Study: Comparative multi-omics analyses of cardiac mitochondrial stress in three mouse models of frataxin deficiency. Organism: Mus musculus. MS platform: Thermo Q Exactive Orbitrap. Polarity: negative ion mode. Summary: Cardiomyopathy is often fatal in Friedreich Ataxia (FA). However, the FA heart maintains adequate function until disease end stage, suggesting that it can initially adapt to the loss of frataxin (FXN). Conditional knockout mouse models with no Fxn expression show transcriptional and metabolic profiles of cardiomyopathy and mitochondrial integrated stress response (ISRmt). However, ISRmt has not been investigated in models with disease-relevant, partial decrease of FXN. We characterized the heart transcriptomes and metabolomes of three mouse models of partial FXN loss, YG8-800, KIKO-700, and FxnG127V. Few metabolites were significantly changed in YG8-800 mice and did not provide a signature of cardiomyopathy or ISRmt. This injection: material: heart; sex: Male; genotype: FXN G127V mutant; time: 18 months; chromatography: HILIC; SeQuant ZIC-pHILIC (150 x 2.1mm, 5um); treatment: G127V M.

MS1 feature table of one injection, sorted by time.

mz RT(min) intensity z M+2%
329.085 6.63 1.1e4 - -
183.041 6.65 1.5e4 - -
111.028 6.65 1.4e4 - -
154.993 6.65 1.2e4 - -
125.899 6.65 1.2e4 - -
143.991 6.67 7.2e4 - -
258.984 6.67 1.9e4 - -
179.014 6.67 1.6e4 - -
196.025 6.67 1.5e4 - -
417.322 6.67 1.2e4 - -
176.981 6.69 5.5e4 - -
274.962 6.69 3.4e4 - -
246.981 6.69 2.9e4 - -
127.034 6.69 1.7e4 - -
286.003 6.69 1.6e4 - -
256.067 6.69 1.2e4 - -
189.040 6.69 1.2e4 - -
125.900 6.72 2.0e4 - -
164.064 6.74 2.2e4 - -
172.098 6.74 1.9e4 - -
123.028 6.74 1.8e4 - -
144.038 6.74 1.6e4 - -
234.976 6.74 1.4e4 - -
168.989 6.74 1.4e4 - -
135.056 6.74 1.2e4 - -
301.056 6.74 1.1e4 - -
147.045 6.76 5.8e4 - -
172.830 6.76 2.6e4 - -
301.980 6.76 2.2e4 - -
222.030 6.76 1.9e4 - -
138.039 6.76 1.4e4 - -
360.016 6.76 1.4e4 - -
138.067 6.76 1.3e4 - -
150.004 6.76 1.3e4 - -
320.171 6.76 1.2e4 - -
144.992 6.76 1.2e4 - -
246.074 6.78 8.0e4 - -
322.060 6.78 4.7e4 - -
306.083 6.78 4.6e4 - -
404.063 6.78 2.8e4 - -
388.086 6.78 2.6e4 - -
486.067 6.78 1.6e4 - -
107.956 6.78 1.1e4 - -
209.056 6.78 1.1e4 - -
101.981 6.80 1.4e4 - -
145.025 6.80 1.2e4 - -
191.035 6.82 1.8e4 - -
277.144 6.82 1.6e4 - -
149.988 6.84 4.7e4 - -
249.049 6.84 4.1e4 - -
242.007 6.84 1.9e4 - -
155.010 6.84 1.9e4 - -
162.077 6.84 1.7e4 - -
154.034 6.84 1.3e4 - -
154.993 6.84 1.2e4 - -
151.020 6.84 1.1e4 - -
136.051 6.84 1.1e4 - -
123.902 6.87 6.1e4 - -
109.000 6.87 4.1e4 - -
218.999 6.87 1.3e4 - -
159.041 6.87 1.2e4 - -
149.988 6.89 5.8e4 - -
201.088 6.89 2.8e4 - -
103.004 6.89 2.6e4 - -
141.011 6.89 2.6e4 - -
150.002 6.89 2.0e4 - -
138.031 6.91 4.2e4 - -
112.988 6.91 2.2e4 - -
166.025 6.91 1.7e4 - -
139.023 6.91 1.6e4 - -
234.033 6.91 1.3e4 - -
205.025 6.91 1.1e4 - -
162.982 6.91 1.1e4 - -
404.141 6.93 2.3e4 - -
163.018 6.93 2.0e4 - -
257.089 6.93 1.5e4 - -
186.077 6.93 1.4e4 - -
154.037 6.95 2.4e4 - -
137.010 6.95 2.4e4 - -
547.248 6.95 2.3e4 - -
187.061 6.95 2.2e4 - -
134.074 6.95 2.0e4 - -
136.015 6.95 1.9e4 - -
239.067 6.95 1.8e4 - -
145.062 6.95 1.7e4 - -
177.048 6.95 1.7e4 - -
145.041 6.95 1.7e4 - -
112.055 6.95 1.3e4 - -
132.868 6.95 1.1e4 - -
169.098 6.97 8.2e4 - -
130.092 6.97 4.8e4 - -
188.093 6.97 2.4e4 - -
215.065 6.97 2.1e4 - -
284.111 6.97 1.7e4 - -
125.047 6.97 1.2e4 - -
212.090 6.99 1.0e5 - -
218.139 6.99 9.6e4 - -
344.132 6.99 6.7e4 - -
137.986 6.99 5.5e4 - -
272.099 6.99 4.8e4 - -
213.124 6.99 4.0e4 - -
420.118 6.99 3.6e4 - -
668.360 6.99 2.4e4 - -
465.244 6.99 2.1e4 - -
142.997 6.99 1.9e4 - -
370.079 6.99 1.7e4 - -
94.981 6.99 1.6e4 - -
188.046 6.99 1.5e4 - -
320.087 6.99 1.5e4 - -
486.144 6.99 1.5e4 - -
140.072 6.99 1.3e4 - -
160.061 7.01 5.9e4 - -
325.107 7.01 3.3e4 - -
239.140 7.01 2.8e4 - -
293.176 7.01 1.2e4 - -
199.134 7.01 1.1e4 - -
170.997 7.01 1.1e4 - -
607.256 7.01 1.1e4 - -
184.098 7.03 6.2e4 - -
288.076 7.03 4.8e4 - -
151.007 7.03 3.6e4 - -
109.000 7.03 3.3e4 - -
165.055 7.03 2.0e4 - -
199.049 7.03 1.7e4 - -
228.009 7.03 1.4e4 - -
110.976 7.05 5.1e4 - -
88.012 7.05 1.8e4 - -
117.075 7.05 1.6e4 - -
232.046 7.05 1.5e4 - -
552.192 7.08 4.8e4 1 -
190.051 7.08 2.0e4 - -
244.985 7.08 1.3e4 - -
281.248 7.08 1.3e4 - -
389.291 7.08 1.3e4 - -
470.189 7.10 9.7e4 1 -
628.177 7.10 1.5e4 - -
269.212 7.10 1.3e4 - -
128.018 7.10 1.2e4 - -
135.056 7.10 1.1e4 - -
307.105 7.12 1.7e4 - -
127.034 7.12 1.3e4 - -
738.269 7.14 2.5e4 - -
125.900 7.14 2.3e4 - -
153.055 7.14 1.9e4 - -
138.028 7.14 1.7e4 - -
132.038 7.14 1.5e4 - -
384.152 7.16 3.2e4 - -
143.054 7.16 1.6e4 - -
146.013 7.16 1.5e4 - -
409.085 7.18 8.6e4 - -
267.054 7.18 3.1e4 - -
508.165 7.18 2.5e4 - -
102.028 7.18 2.0e4 - -
267.188 7.18 2.0e4 - -
196.025 7.18 1.8e4 - -
106.041 7.18 1.2e4 - -
137.940 7.18 1.2e4 - -
97.041 7.18 1.1e4 - -
571.130 7.20 3.3e4 - -
109.009 7.20 2.3e4 - -
593.113 7.20 1.7e4 - -
163.999 7.20 1.7e4 - -
478.161 7.20 1.3e4 - -
254.080 7.22 1.1e5 - -
486.184 7.22 9.8e4 1 -
437.214 7.22 9.8e4 1 -
803.233 7.22 4.4e4 1 -
300.106 7.22 3.1e4 - -
146.082 7.22 2.3e4 - -
116.043 7.22 1.9e4 - -
699.150 7.22 1.8e4 - -
241.035 7.22 1.7e4 - -
119.025 7.22 1.4e4 - -
633.121 7.24 6.4e4 1 -
154.026 7.24 4.3e4 - -
825.216 7.24 4.2e4 1 -
256.077 7.24 4.0e4 - -
847.197 7.24 3.0e4 1 -
598.149 7.24 2.5e4 - -
841.181 7.24 1.7e4 - -
191.010 7.24 1.6e4 - -
200.056 7.24 1.5e4 - -
154.993 7.24 1.4e4 - -
120.996 7.24 1.3e4 - -
410.130 7.26 3.3e4 - -
392.120 7.26 3.2e4 - -
302.065 7.26 2.5e4 - -
715.124 7.26 2.5e4 - -
157.025 7.26 1.9e4 - -
176.056 7.26 1.7e4 - -
133.041 7.26 1.7e4 - -
185.056 7.26 1.6e4 - -
183.041 7.26 1.5e4 - -
136.034 7.26 1.4e4 - -
112.056 7.26 1.4e4 - -
183.077 7.26 1.1e4 - -
152.071 7.26 1.1e4 - -
267.062 7.28 5.0e4 - -
205.025 7.28 1.6e4 - -
132.057 7.28 1.2e4 - -
